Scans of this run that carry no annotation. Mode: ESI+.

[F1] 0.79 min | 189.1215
{86.0744, 16} / {111.0302, 33} / {113.9588, 28} / {114.0310, 5} / {120.9798, 14} /
{125.9852, 24} / {131.9515, 26} / {132.0999, 40} / {138.0420, 27} / {142.0885, 31} /
{143.1174, 92} / {143.9953, 23} / {144.0621, 32} / {144.1170, 32} / {146.0435, 28} /
{152.8707, 21} / {165.0085, 25} / {167.9685, 23} / {172.9463, 15} / {183.1147, 22} /
{189.1234, 100}

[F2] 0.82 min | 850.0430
{132.9880, 22} / {173.9988, 27} / {175.1177, 16} / {227.9335, 12} / {267.9028, 12} /
{451.9521, 12} / {501.8277, 14} / {543.9803, 15} / {583.9604, 12} / {618.0021, 18} /
{636.8386, 14} / {638.1285, 14} / {651.7641, 13} / {668.7479, 12} / {676.9725, 11} /
{735.5209, 12} / {807.1248, 20} / {807.8478, 15} / {807.9975, 100} / {809.0171, 13} /
{828.6140, 11} / {850.0463, 30}

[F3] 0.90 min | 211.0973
{120.0806, 48} / {129.1012, 43} / {133.0820, 52} / {135.1124, 46} / {138.0909, 57} /
{149.0603, 83} / {153.0525, 59} / {194.9421, 44} / {195.1240, 100} / {196.1263, 30} /
{207.1398, 75}

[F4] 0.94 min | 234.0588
{75.0639, 57} / {83.0471, 53} / {100.0366, 49} / {113.9629, 17} / {146.0459, 100} /
{187.1446, 40} / {192.9819, 51} / {199.0575, 42} / {214.9978, 58} / {215.1406, 37} /
{216.1185, 30} / {217.1045, 15} / {217.1426, 50} / {234.0619, 54}

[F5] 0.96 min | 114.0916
{78.9486, 24} / {89.9815, 25} / {97.0979, 18} / {114.0934, 100}

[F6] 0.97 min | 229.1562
{87.9471, 12} / {123.9141, 36} / {135.1169, 39} / {141.9556, 23} / {153.1016, 24} /
{163.9630, 31} / {169.0831, 41} / {183.1091, 28} / {196.2320, 38} / {204.9624, 4} /
{217.1104, 38} / {229.1554, 100}

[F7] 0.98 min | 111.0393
{87.0031, 100} / {88.0124, 13} / {88.0255, 32} / {90.0061, 38} / {93.0106, 25} /
{96.0108, 34} / {97.0294, 31} / {100.0286, 29} / {111.0406, 21}

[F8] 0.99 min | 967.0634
{164.9164, 16} / {249.0996, 22} / {285.9525, 29} / {432.0262, 17} / {510.9844, 25} /
{515.0322, 28} / {565.1202, 18} / {621.8077, 18} / {628.6025, 21} / {678.9595, 20} /
{687.8511, 16} / {764.9378, 19} / {767.9152, 28} / {787.3948, 29} / {807.0056, 22} /
{868.0521, 17} / {868.8546, 18} / {906.9763, 18} / {922.0000, 100} / {922.0795, 21} /
{923.0045, 32} / {929.8566, 20}

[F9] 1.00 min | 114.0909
{103.3159, 25} / {114.0919, 100}

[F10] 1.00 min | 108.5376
{87.0026, 100} / {90.9458, 60} / {96.0113, 56} / {98.0169, 74} / {99.0153, 78}

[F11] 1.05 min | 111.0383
{86.8915, 63} / {91.0824, 14} / {97.0294, 44} / {99.0125, 100} / {99.0747, 11}

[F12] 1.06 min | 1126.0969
{170.0565, 14} / {188.0717, 70} / {189.0805, 13} / {190.0784, 29} / {205.0981, 100} /
{206.1040, 15} / {209.0813, 15} / {227.0775, 15} / {250.0638, 15} / {319.1767, 13} /
{365.1443, 11} / {543.9530, 13} / {565.9620, 14} / {566.9509, 12} / {758.9680, 13} /
{770.0048, 15} / {794.2601, 12} / {916.5208, 14} / {922.0195, 24} / {944.0132, 15} /
{952.1021, 16} / {997.1236, 14}

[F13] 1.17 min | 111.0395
{91.0331, 19} / {97.0079, 89} / {99.0136, 100}

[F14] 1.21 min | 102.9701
{79.0175, 78} / {88.0218, 100} / {89.1838, 42} / {90.6428, 38} / {96.5679, 55} /
{97.2803, 28}

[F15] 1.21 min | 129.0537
{94.8777, 47} / {98.0169, 100} / {110.0219, 83} / {111.9706, 81} / {129.0510, 69}

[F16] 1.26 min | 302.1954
{102.0931, 31} / {113.0595, 27} / {113.9036, 3} / {123.1166, 28} / {125.1231, 33} /
{133.0843, 22} / {172.0038, 19} / {183.1066, 20} / {185.1269, 31} / {199.2400, 7} /
{207.0998, 26} / {217.0344, 32} / {265.1507, 20} / {272.8778, 17} / {274.8813, 21} /
{279.2723, 10} / {283.0255, 21} / {284.0598, 20} / {302.1953, 100}

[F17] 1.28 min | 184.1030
{88.9324, 47} / {97.9677, 82} / {99.0450, 37} / {113.9630, 69} / {114.8795, 50} /
{114.9647, 35} / {125.0564, 29} / {126.0895, 33} / {130.9601, 18} / {131.9749, 25} /
{133.9802, 36} / {141.9601, 100} / {142.9736, 56} / {143.9546, 26} / {143.9928, 35} /
{148.9779, 53} / {159.9685, 55} / {165.0895, 35} / {167.1013, 12} / {177.9676, 28}

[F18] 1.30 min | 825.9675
{247.8963, 35} / {249.0494, 23} / {263.8976, 21} / {263.9202, 19} / {266.8830, 25} /
{272.9828, 29} / {327.9047, 20} / {339.9060, 20} / {357.8948, 21} / {565.1108, 22} /
{569.9745, 20} / {571.0428, 28} / {576.9819, 22} / {578.0759, 19} / {673.8560, 19} /
{689.1605, 20} / {698.1185, 19} / {725.8428, 22} / {749.9257, 22} / {822.0173, 26} /
{823.8022, 22} / {825.9683, 100}

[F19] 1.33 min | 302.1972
{102.0931, 85} / {111.1202, 50} / {123.1188, 60} / {125.0942, 65} / {146.0587, 97} /
{183.1146, 85} / {192.1737, 100} / {201.1610, 45} / {202.0670, 10} / {217.0665, 70} /
{248.0184, 67} / {261.0330, 67} / {283.1792, 72} / {284.1837, 85} / {302.1991, 95}

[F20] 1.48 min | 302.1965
{90.9743, 20} / {102.0891, 17} / {113.0586, 13} / {123.1181, 20} / {124.0359, 11} /
{128.1093, 21} / {156.0745, 21} / {178.1161, 17} / {213.1626, 19} / {222.1926, 15} /
{241.1479, 15} / {243.0005, 15} / {248.1249, 20} / {261.0360, 18} / {265.0729, 11} /
{267.0704, 12} / {283.1693, 19} / {284.1771, 18} / {285.1732, 20} / {286.2485, 21} /
{287.1606, 19} / {302.1956, 100}

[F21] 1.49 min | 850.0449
{228.0744, 20} / {245.9284, 22} / {267.0281, 21} / {289.9973, 23} / {299.9286, 21} /
{343.0653, 22} / {356.1333, 23} / {430.9817, 26} / {432.9276, 29} / {486.9544, 23} /
{487.0992, 20} / {499.1103, 25} / {500.9907, 22} / {522.8939, 22} / {542.9473, 20} /
{592.8909, 25} / {592.9731, 23} / {738.0405, 21} / {746.0875, 24} / {807.9902, 100} /
{809.0023, 37} / {809.9904, 20}

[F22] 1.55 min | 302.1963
{102.0912, 100} / {114.0903, 16} / {123.1188, 45} / {167.0730, 20} / {167.1038, 16} /
{225.1119, 16} / {229.9034, 8} / {236.8668, 14} / {243.2454, 22} / {267.1516, 23} /
{267.7172, 10} / {302.1953, 52}

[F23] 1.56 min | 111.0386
{79.0193, 100} / {97.0294, 59} / {99.0153, 61}

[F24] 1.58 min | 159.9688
{89.0749, 42} / {97.9696, 53} / {99.0410, 55} / {113.9629, 39} / {125.1008, 44} /
{130.9691, 53} / {131.9766, 46} / {142.0931, 39} / {142.9617, 39} / {143.9951, 42} /
{144.0762, 52} / {150.9570, 23} / {159.9671, 100}

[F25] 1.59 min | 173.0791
{114.0899, 100} / {115.0969, 34} / {126.0766, 35} / {145.0682, 22} / {155.0683, 22} /
{155.1129, 31} / {155.1402, 13} / {155.9732, 27} / {156.1098, 33} / {173.0797, 37}

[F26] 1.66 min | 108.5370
{86.0043, 100} / {87.0027, 96} / {97.0295, 72} / {99.0054, 13}

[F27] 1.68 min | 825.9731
{219.0980, 76} / {229.9215, 100} / {243.8969, 55} / {247.0614, 97} / {247.8932, 70} /
{261.9106, 55} / {340.9147, 53} / {432.9235, 59} / {461.9677, 67} / {484.7110, 82} /
{559.9248, 77} / {581.9396, 94} / {611.9581, 85} / {693.9126, 85} / {721.0309, 71} /
{762.9272, 55} / {763.0841, 74} / {789.0304, 71} / {807.7571, 68} / {822.0118, 56} /
{822.9639, 70} / {823.9965, 65}

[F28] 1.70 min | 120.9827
{84.9566, 100} / {88.0209, 63} / {97.0294, 63} / {102.0328, 45} / {102.9683, 49} /
{102.9848, 44} / {120.9822, 53}

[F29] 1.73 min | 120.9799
{84.9630, 100} / {93.0701, 32} / {102.9707, 74} / {103.0474, 86} / {104.0548, 91}

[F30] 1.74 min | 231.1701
{151.0768, 26} / {172.0951, 23} / {195.0699, 31} / {204.0246, 33} / {207.7927, 9} /
{207.8701, 7} / {208.1425, 12} / {208.9865, 7} / {231.1698, 100}

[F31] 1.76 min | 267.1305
{115.0799, 35} / {119.0676, 59} / {176.0845, 55} / {176.9852, 15} / {203.1963, 45} /
{206.1198, 59} / {229.2138, 48} / {246.0657, 30} / {249.0810, 46} / {250.1425, 31} /
{261.9011, 71} / {267.1317, 100}

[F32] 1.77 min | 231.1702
{116.0716, 17} / {132.1047, 16} / {146.0637, 11} / {152.1318, 8} / {172.1030, 14} /
{172.9385, 19} / {177.0725, 26} / {185.1676, 15} / {187.0225, 15} / {189.0998, 2} /
{195.1006, 19} / {197.1105, 14} / {203.0943, 21} / {203.1765, 16} / {204.9400, 22} /
{214.9281, 29} / {231.1716, 100}

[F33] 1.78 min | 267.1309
{111.0763, 29} / {123.0947, 24} / {149.0969, 24} / {164.9217, 26} / {166.0879, 23} /
{174.9074, 35} / {183.0314, 34} / {193.1037, 23} / {201.9288, 34} / {209.0901, 16} /
{217.0726, 22} / {224.1201, 29} / {226.9982, 23} / {240.9784, 9} / {249.1470, 21} /
{250.9608, 26} / {251.8496, 19} / {267.1295, 100}

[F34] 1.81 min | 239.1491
{99.0549, 33} / {101.0633, 57} / {105.0366, 47} / {105.0712, 45} / {111.0427, 58} /
{133.0820, 30} / {162.0899, 43} / {163.0708, 54} / {181.0893, 37} / {181.1321, 57} /
{203.0941, 50} / {218.0401, 35} / {239.1456, 100}

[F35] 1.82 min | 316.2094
{84.8852, 53} / {105.0345, 46} / {123.1144, 62} / {132.1023, 31} / {149.0638, 100} /
{150.0620, 48} / {151.1452, 64} / {154.0502, 64} / {212.0525, 52} / {218.0988, 63} /
{229.0964, 16} / {232.9821, 62} / {237.1454, 29} / {239.1456, 65} / {262.1392, 66} /
{275.0132, 56} / {287.0799, 32} / {298.0553, 42} / {298.3334, 44} / {298.9243, 64} /
{299.0824, 14} / {299.1649, 43}

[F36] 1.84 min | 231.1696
{116.0651, 16} / {132.1058, 16} / {133.1072, 18} / {159.0094, 17} / {161.1296, 9} /
{167.0755, 14} / {169.0806, 14} / {171.1081, 19} / {173.0874, 32} / {184.0951, 14} /
{184.9538, 3} / {186.1697, 24} / {200.1079, 23} / {203.1763, 14} / {204.1778, 14} /
{205.0366, 14} / {208.9749, 16} / {213.1597, 20} / {214.9892, 2} / {231.1711, 100}

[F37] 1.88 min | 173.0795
{149.9816, 41} / {154.0899, 67} / {155.0746, 50} / {155.1045, 39} / {173.0763, 100}

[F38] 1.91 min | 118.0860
{80.8821, 14} / {101.0573, 12} / {118.0876, 100}

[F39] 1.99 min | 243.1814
{95.0482, 40} / {102.0905, 100} / {108.9247, 47} / {123.1145, 59} / {127.1146, 64} /
{131.0830, 52} / {134.0585, 48} / {143.1307, 50} / {145.0157, 41} / {155.0166, 44} /
{155.0700, 38} / {159.9685, 38} / {172.9777, 65} / {178.0553, 41} / {183.0959, 42} /
{184.1006, 48} / {193.1341, 52} / {202.1077, 90} / {207.1028, 50} / {208.1090, 49} /
{224.0903, 45} / {226.0915, 45}

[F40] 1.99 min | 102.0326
{79.0158, 67} / {88.0211, 100} / {91.0142, 60} / {97.0301, 78}

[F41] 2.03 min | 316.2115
{102.0932, 100} / {112.0738, 18} / {114.0905, 17} / {121.1002, 14} / {123.1220, 26} /
{134.0425, 22} / {149.0581, 18} / {149.0848, 29} / {159.0622, 19} / {189.7921, 16} /
{203.0264, 17} / {208.0336, 20} / {210.0023, 18} / {216.1227, 38} / {224.0448, 22} /
{270.0482, 15} / {273.0390, 17} / {273.1967, 23} / {281.0594, 15} / {281.1494, 16} /
{314.1328, 15} / {316.2147, 92}

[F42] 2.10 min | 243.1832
{81.0725, 3} / {84.0849, 4} / {86.0947, 4} / {95.0599, 4} / {99.0431, 3} /
{102.0918, 25} / {103.1020, 3} / {121.1045, 4} / {123.1158, 13} / {124.1252, 4} /
{139.1185, 2} / {162.0925, 2} / {171.0224, 3} / {173.0614, 3} / {180.0850, 3} /
{183.0986, 2} / {184.1006, 2} / {199.1812, 4} / {210.1550, 3} / {226.1035, 3} /
{227.1629, 3} / {243.1835, 100}

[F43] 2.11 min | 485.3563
{102.0930, 60} / {128.1081, 36} / {130.0858, 34} / {176.9641, 21} / {213.0960, 23} /
{223.1005, 20} / {266.0937, 25} / {282.1401, 37} / {283.1127, 22} / {297.1467, 22} /
{301.9048, 23} / {302.2003, 50} / {307.1708, 20} / {309.1949, 21} / {331.1202, 35} /
{343.1098, 22} / {351.0350, 24} / {395.2328, 25} / {440.0090, 33} / {440.1591, 31} /
{454.1865, 25} / {485.3584, 100}

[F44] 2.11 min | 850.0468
{212.0931, 33} / {227.9216, 33} / {266.9309, 36} / {335.0931, 34} / {349.9743, 36} /
{364.0667, 33} / {384.1861, 41} / {445.1194, 31} / {469.9581, 48} / {481.9101, 37} /
{498.4714, 32} / {518.0192, 40} / {563.9780, 36} / {573.0785, 32} / {615.0952, 31} /
{735.0523, 35} / {743.9449, 34} / {755.9978, 31} / {762.7302, 31} / {807.9974, 100} /
{809.0117, 32} / {850.0391, 62}

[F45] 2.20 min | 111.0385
{79.0194, 34} / {87.0037, 100} / {92.9839, 73}

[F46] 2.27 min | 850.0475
{169.0524, 40} / {268.9192, 36} / {303.1359, 35} / {329.0689, 30} / {384.1278, 37} /
{475.1006, 29} / {486.2534, 31} / {501.1567, 72} / {502.1618, 66} / {523.9407, 35} /
{533.0624, 37} / {554.2623, 37} / {561.9642, 35} / {562.0961, 30} / {650.0403, 31} /
{684.0621, 42} / {696.6340, 38} / {720.0073, 38} / {747.2075, 33} / {807.9976, 100} /
{848.3180, 57} / {850.0461, 61}

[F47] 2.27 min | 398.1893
{124.0848, 36} / {137.0698, 34} / {149.1358, 37} / {150.0451, 35} / {155.1082, 42} /
{167.0730, 59} / {173.0929, 33} / {184.0711, 30} / {207.1057, 34} / {208.1340, 39} /
{234.0882, 64} / {239.9242, 31} / {241.0340, 30} / {279.1099, 39} / {324.1758, 30} /
{330.0505, 29} / {333.1311, 31} / {339.2289, 29} / {345.1266, 31} / {363.1343, 32} /
{380.1834, 31} / {398.1919, 100}

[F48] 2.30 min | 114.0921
{86.6101, 21} / {114.0912, 100}

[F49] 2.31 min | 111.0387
{74.9727, 38} / {87.0027, 32} / {95.0133, 39} / {96.0081, 43} / {99.0139, 100}

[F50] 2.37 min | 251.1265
{84.9566, 30} / {107.0715, 39} / {111.0415, 28} / {114.0882, 32} / {121.1044, 22} /
{144.1097, 25} / {146.0420, 40} / {155.0706, 26} / {173.0770, 17} / {175.1334, 17} /
{180.0635, 27} / {189.0887, 32} / {191.1445, 27} / {199.0857, 28} / {202.0784, 26} /
{203.0829, 30} / {217.1062, 53} / {228.0655, 37} / {235.1172, 75} / {235.1567, 21} /
{249.0746, 34} / {251.1242, 100}

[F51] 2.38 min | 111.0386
{74.9744, 51} / {87.0009, 53} / {98.5107, 100} / {98.6241, 35} / {99.5303, 39} /
{107.5191, 74} / {108.5266, 39}

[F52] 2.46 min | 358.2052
{95.0870, 32} / {102.0670, 59} / {114.0691, 36} / {116.0758, 34} / {117.0653, 43} /
{130.0608, 32} / {133.0889, 37} / {135.1193, 34} / {146.1189, 39} / {148.0791, 37} /
{157.0975, 34} / {163.0758, 100} / {185.0945, 41} / {191.0950, 54} / {228.9369, 43} /
{229.1169, 37} / {229.1596, 49} / {244.1734, 38} / {329.9057, 37} / {332.2279, 42} /
{335.0310, 39} / {339.1552, 37}

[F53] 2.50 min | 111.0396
{91.0237, 84} / {97.0256, 74} / {99.0094, 86} / {99.9930, 16} / {100.0467, 34} /
{108.0137, 100}

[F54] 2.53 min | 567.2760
{113.0710, 50} / {183.1182, 47} / {199.0576, 48} / {211.1156, 48} / {214.1593, 54} /
{221.0740, 45} / {241.1201, 59} / {257.1638, 47} / {262.1134, 58} / {283.1225, 48} /
{283.1493, 51} / {308.1190, 47} / {323.1350, 52} / {337.1374, 54} / {337.2141, 47} /
{339.1653, 100} / {386.1560, 55} / {387.1450, 51} / {433.0229, 47} / {503.2759, 59} /
{549.2839, 55} / {550.2390, 60}

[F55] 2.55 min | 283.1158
{97.1019, 9} / {115.0927, 15} / {147.0889, 10} / {158.9968, 11} / {192.9130, 8} /
{193.0898, 6} / {197.0127, 12} / {198.0716, 9} / {217.0695, 7} / {246.9552, 16} /
{251.1779, 8} / {252.3165, 11} / {257.9781, 7} / {259.0264, 9} / {261.0363, 7} /
{263.1056, 9} / {265.1426, 7} / {266.1583, 7} / {266.9210, 10} / {267.1224, 9} /
{281.1391, 12} / {283.1152, 100}

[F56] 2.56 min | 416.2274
{123.1201, 28} / {133.0866, 24} / {145.0443, 26} / {157.0651, 24} / {158.1232, 22} /
{173.0927, 24} / {177.1121, 22} / {194.1270, 28} / {202.1041, 43} / {216.1206, 84} /
{217.1214, 29} / {236.0782, 23} / {244.1206, 25} / {275.1550, 26} / {299.0342, 23} /
{334.1546, 23} / {355.0163, 31} / {385.2034, 24} / {397.2070, 22} / {399.1070, 29} /
{413.3501, 24} / {416.2289, 100}

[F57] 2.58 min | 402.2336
{107.0859, 53} / {113.0623, 55} / {115.0820, 47} / {133.0866, 100} / {140.0649, 53} /
{169.0600, 48} / {171.1367, 42} / {173.1006, 53} / {189.1298, 62} / {190.1454, 45} /
{196.0902, 43} / {280.0669, 47} / {282.1567, 52} / {298.1961, 61} / {324.1325, 43} /
{358.1875, 49} / {360.3248, 47} / {369.1859, 43} / {374.1796, 62} / {385.2032, 58} /
{385.8436, 45} / {400.2278, 76}

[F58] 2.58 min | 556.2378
{84.0812, 45} / {129.1013, 45} / {152.9714, 43} / {165.0544, 38} / {167.0666, 34} /
{181.0599, 37} / {187.1040, 46} / {204.1125, 38} / {207.0995, 42} / {209.0756, 43} /
{210.9597, 34} / {228.9249, 37} / {284.1570, 35} / {347.1508, 100} / {361.2083, 35} /
{386.1756, 39} / {482.2546, 37} / {515.5109, 35} / {519.2639, 43} / {537.1775, 46} /
{548.0035, 34} / {554.3038, 46}

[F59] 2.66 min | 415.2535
{89.0592, 30} / {123.1155, 39} / {133.0867, 76} / {140.0721, 19} / {154.1219, 18} /
{158.0809, 18} / {172.1369, 24} / {176.0925, 18} / {177.1122, 23} / {197.0909, 17} /
{202.0757, 20} / {202.1053, 100} / {216.1250, 80} / {218.1723, 17} / {221.1385, 20} /
{235.9409, 24} / {282.1836, 19} / {309.1949, 28} / {388.9818, 19} / {394.9759, 19} /
{400.3155, 17} / {415.2528, 66}

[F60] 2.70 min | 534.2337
{137.0577, 89} / {149.0628, 47} / {158.1008, 38} / {158.1207, 38} / {163.0759, 45} /
{165.0697, 59} / {167.0704, 38} / {183.0770, 39} / {195.0810, 39} / {205.1192, 38} /
{242.0780, 39} / {255.1284, 44} / {269.1243, 41} / {271.0958, 100} / {274.1304, 47} /
{334.1913, 42} / {356.1747, 43} / {357.9665, 43} / {451.1533, 38} / {459.2033, 40} /
{463.1893, 39} / {532.0479, 41}

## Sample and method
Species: Homo sapiens
MS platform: maXis
Clinical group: healthy
Material: skin swab, Arm
Time: week 9
Treatment: personal products resumed
Method: C18 positive ESI, maXis Q-TOF
Title: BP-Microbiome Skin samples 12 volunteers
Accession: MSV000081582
